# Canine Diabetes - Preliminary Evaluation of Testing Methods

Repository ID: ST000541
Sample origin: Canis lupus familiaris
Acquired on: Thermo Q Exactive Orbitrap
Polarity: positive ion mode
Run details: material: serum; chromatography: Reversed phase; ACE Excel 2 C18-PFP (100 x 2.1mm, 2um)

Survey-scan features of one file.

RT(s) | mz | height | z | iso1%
71 | 155.0282 | 2.5e5 | - | -
71 | 205.1178 | 2.2e5 | - | -
71 | 117.0250 | 2.2e5 | - | -
71 | 111.0804 | 2.2e5 | - | -
71 | 171.0240 | 1.7e5 | - | -
71 | 176.0914 | 1.6e5 | - | -
71 | 94.5151 | 1.1e6 | - | -
71 | 219.0169 | 2.9e5 | - | -
71 | 265.0223 | 2.7e5 | - | -
71 | 139.5309 | 5.5e5 | - | -
71 | 104.0220 | 2.3e5 | - | -
71 | 170.0121 | 1.1e6 | - | -
71 | 188.0226 | 1.1e6 | 1 | 6
71 | 113.9636 | 6.8e5 | - | -
71 | 216.0174 | 6.2e5 | - | -
71 | 146.9962 | 5.0e5 | - | -
71 | 128.9857 | 4.7e5 | - | -
71 | 242.9971 | 3.3e5 | - | -
71 | 190.9632 | 3.0e5 | - | -
71 | 119.5193 | 2.6e5 | - | -
71 | 225.0343 | 2.4e5 | - | -
71 | 131.0273 | 2.2e5 | - | -
71 | 110.9752 | 2.2e5 | - | -
71 | 237.0274 | 1.8e5 | - | -
71 | 185.9839 | 1.8e5 | - | -
71 | 211.0384 | 1.8e5 | - | -
71 | 201.0065 | 1.6e5 | - | -
72 | 165.0067 | 4.2e5 | - | -
72 | 194.0399 | 1.8e5 | - | -
72 | 175.9945 | 1.8e5 | - | -
72 | 98.5120 | 9.5e5 | - | -
72 | 176.0294 | 8.2e5 | 1 | 7
72 | 153.0135 | 6.0e5 | - | -
72 | 126.5363 | 4.2e5 | - | -
72 | 178.1181 | 2.1e5 | - | -
72 | 275.0078 | 1.9e5 | - | -
72 | 205.0282 | 1.3e6 | 1 | 12
72 | 143.0814 | 9.3e5 | 1 | 7
72 | 233.9814 | 9.3e5 | 1 | 8
72 | 152.0016 | 6.7e5 | 1 | 5
72 | 115.5300 | 6.4e5 | - | -
72 | 315.0180 | 6.2e5 | - | -
72 | 112.5257 | 4.1e5 | - | -
72 | 187.1073 | 3.1e5 | - | -
72 | 177.0241 | 2.5e5 | 1 | 15
72 | 159.0134 | 1.9e5 | - | -
72 | 251.0334 | 1.7e5 | - | -
72 | 131.9740 | 1.6e5 | - | -
73 | 256.0920 | 5.3e5 | 1 | 11
73 | 132.1017 | 4.4e5 | - | -
73 | 262.1277 | 4.2e5 | 1 | 11
73 | 150.0216 | 3.5e5 | - | -
73 | 99.5122 | 3.1e5 | - | -
73 | 151.0392 | 2.6e5 | - | -
73 | 181.0082 | 2.1e5 | - | -
73 | 111.0202 | 1.7e5 | - | -
73 | 174.0338 | 1.6e5 | - | -
73 | 219.0969 | 1.3e6 | 1 | 11
73 | 311.0897 | 4.1e5 | 1 | 12
73 | 124.0336 | 3.3e5 | - | -
73 | 156.0765 | 2.5e5 | - | -
73 | 156.1016 | 2.2e5 | - | -
73 | 134.0810 | 2.5e5 | - | -
73 | 179.0126 | 2.3e5 | - | -
73 | 149.9401 | 1.8e5 | - | -
74 | 142.0861 | 7.1e5 | 1 | 7
74 | 102.0913 | 6.8e5 | 1 | 8
74 | 170.9763 | 2.2e5 | - | -
74 | 230.9819 | 1.6e5 | - | -
74 | 192.1049 | 1.6e5 | - | -
74 | 124.0393 | 5.1e5 | - | -
74 | 88.0392 | 5.2e5 | - | -
74 | 179.0787 | 1.8e5 | - | -
74 | 171.0761 | 2.8e5 | - | -
75 | 155.0812 | 5.1e5 | 1 | 8
75 | 159.0761 | 3.0e5 | - | -
75 | 204.1338 | 9.7e5 | 1 | 8
75 | 131.1177 | 2.5e5 | - | -
76 | 132.0310 | 2.5e5 | - | -
76 | 123.0258 | 2.1e5 | - | -
76 | 234.1441 | 2.5e5 | - | -
76 | 211.0683 | 1.0e6 | 1 | 7
76 | 172.0600 | 5.4e5 | 1 | 7
76 | 134.5337 | 4.9e5 | - | -
76 | 130.0497 | 6.7e5 | 1 | 5
76 | 143.5389 | 3.6e5 | - | -
77 | 86.0600 | 1.2e6 | - | -
77 | 162.0757 | 9.2e5 | 1 | 6
77 | 148.0425 | 6.7e5 | - | -
77 | 259.0917 | 3.4e5 | 1 | 11
77 | 219.1333 | 6.7e5 | 1 | 10
77 | 108.0417 | 2.1e5 | - | -
77 | 127.0339 | 2.9e5 | - | -
77 | 162.9971 | 2.3e5 | - | -
77 | 110.0600 | 1.8e5 | - | -
78 | 84.0444 | 6.5e5 | - | -
78 | 120.5363 | 5.5e5 | - | -
78 | 124.0366 | 5.1e5 | - | -
78 | 97.9913 | 2.3e5 | - | -
78 | 139.0177 | 1.8e5 | - | -
78 | 194.0477 | 3.2e5 | - | -
78 | 151.0346 | 1.6e5 | - | -
78 | 111.0552 | 4.1e5 | - | -
78 | 145.0350 | 1.9e5 | - | -
78 | 82.5371 | 1.7e5 | - | -
78 | 138.0523 | 5.6e5 | - | -
78 | 161.1280 | 1.8e5 | - | -
79 | 148.0601 | 2.2e5 | - | -
79 | 100.0290 | 1.6e5 | - | -
79 | 148.0183 | 2.0e5 | - | -
79 | 120.0236 | 4.2e5 | - | -
80 | 92.5222 | 2.3e5 | - | -
80 | 247.0918 | 6.6e5 | 1 | 9
80 | 172.5415 | 2.9e5 | - | -
80 | 269.0737 | 1.6e5 | - | -
81 | 113.0345 | 4.7e5 | - | -
81 | 146.0446 | 5.3e5 | - | -
82 | 90.9766 | 1.7e5 | - | -
82 | 132.1129 | 2.9e5 | - | -
82 | 184.9851 | 5.9e5 | - | -
82 | 111.0391 | 2.8e5 | - | -
83 | 234.0100 | 2.2e5 | - | -
83 | 172.0402 | 5.8e5 | 1 | 7
83 | 183.9883 | 1.7e5 | - | -
83 | 229.1176 | 2.6e5 | - | -
83 | 212.1023 | 2.0e5 | - | -
83 | 170.0243 | 2.0e5 | - | -
83 | 174.0755 | 1.8e5 | - | -
84 | 170.5145 | 1.9e5 | - | -
84 | 152.0696 | 1.7e5 | - | -
84 | 156.0418 | 1.6e5 | - | -
84 | 155.0447 | 1.7e5 | - | -
84 | 171.5336 | 1.2e6 | - | -
84 | 209.0552 | 3.5e5 | - | -
84 | 162.5282 | 2.0e5 | - | -
84 | 208.0938 | 1.7e5 | - | -
84 | 183.0417 | 2.1e5 | 2 | 18
85 | 136.0615 | 5.1e5 | - | -
85 | 176.0550 | 3.0e5 | - | -
86 | 88.0757 | 3.7e5 | - | -
86 | 131.0450 | 3.3e5 | - | -
86 | 179.1385 | 2.0e5 | - | -
86 | 267.1543 | 1.6e5 | - | -
87 | 150.0771 | 1.9e5 | - | -
89 | 154.0974 | 2.0e5 | - | -
90 | 159.0760 | 2.4e5 | - | -
90 | 131.0338 | 2.0e5 | - | -
90 | 100.0327 | 3.9e5 | - | -
90 | 137.0265 | 2.9e5 | - | -
91 | 112.0868 | 8.5e5 | 1 | 5
91 | 247.1756 | 3.5e5 | - | -
91 | 320.1077 | 2.5e5 | 1 | 16
91 | 108.5363 | 2.3e5 | - | -
91 | 186.0468 | 2.3e5 | 2 | 17
91 | 413.1625 | 1.8e5 | - | -
91 | 569.1804 | 5.7e5 | 1 | 27
91 | 358.0548 | 4.6e5 | 1 | 14
91 | 403.1926 | 2.8e5 | 1 | 21
91 | 70.0651 | 2.8e5 | - | -
91 | 171.0397 | 2.0e5 | - | -
91 | 302.0971 | 1.9e5 | - | -
91 | 143.0580 | 2.7e5 | - | -
91 | 429.6241 | 2.7e5 | 1 | 16
91 | 293.0760 | 4.5e5 | 2 | 31
91 | 81.0444 | 1.6e5 | - | -
92 | 296.0842 | 1.3e6 | - | -
92 | 114.0661 | 4.9e5 | - | -
92 | 176.9715 | 2.0e5 | - | -
92 | 348.0688 | 2.7e5 | - | -
92 | 297.0887 | 1.7e5 | - | -
92 | 217.1290 | 1.9e5 | - | -
93 | 517.1881 | 5.9e5 | 1 | 25
93 | 124.0630 | 4.4e5 | 1 | 6
94 | 158.1173 | 5.0e5 | 1 | 8
94 | 169.0604 | 4.3e5 | - | -
94 | 157.9735 | 2.2e5 | - | -
94 | 116.5282 | 2.2e5 | - | -
95 | 167.0924 | 2.3e5 | - | -
97 | 269.1237 | 1.9e5 | 1 | 12
97 | 114.0661 | 3.7e5 | - | -
99 | 118.0498 | 3.6e5 | - | -
100 | 146.1173 | 2.9e5 | - | -
100 | 155.0812 | 1.8e5 | - | -
100 | 114.0661 | 3.8e5 | - | -
100 | 260.0871 | 1.9e5 | - | -
100 | 83.0216 | 2.1e5 | - | -
101 | 125.0318 | 1.6e5 | - | -
101 | 143.0813 | 1.6e5 | - | -
102 | 150.0581 | 8.2e5 | 1 | 6
102 | 172.0399 | 3.6e5 | - | -
102 | 103.0501 | 2.5e5 | - | -
102 | 162.0757 | 8.6e5 | 1 | 5
102 | 130.0337 | 1.7e5 | - | -
102 | 120.0654 | 1.7e5 | - | -
104 | 144.5411 | 2.6e5 | - | -
104 | 153.5464 | 5.2e5 | - | -
104 | 226.1279 | 4.2e5 | 1 | 10
105 | 231.0833 | 9.8e5 | 1 | 8
105 | 114.0662 | 4.6e5 | - | -
105 | 258.1078 | 4.2e5 | - | -
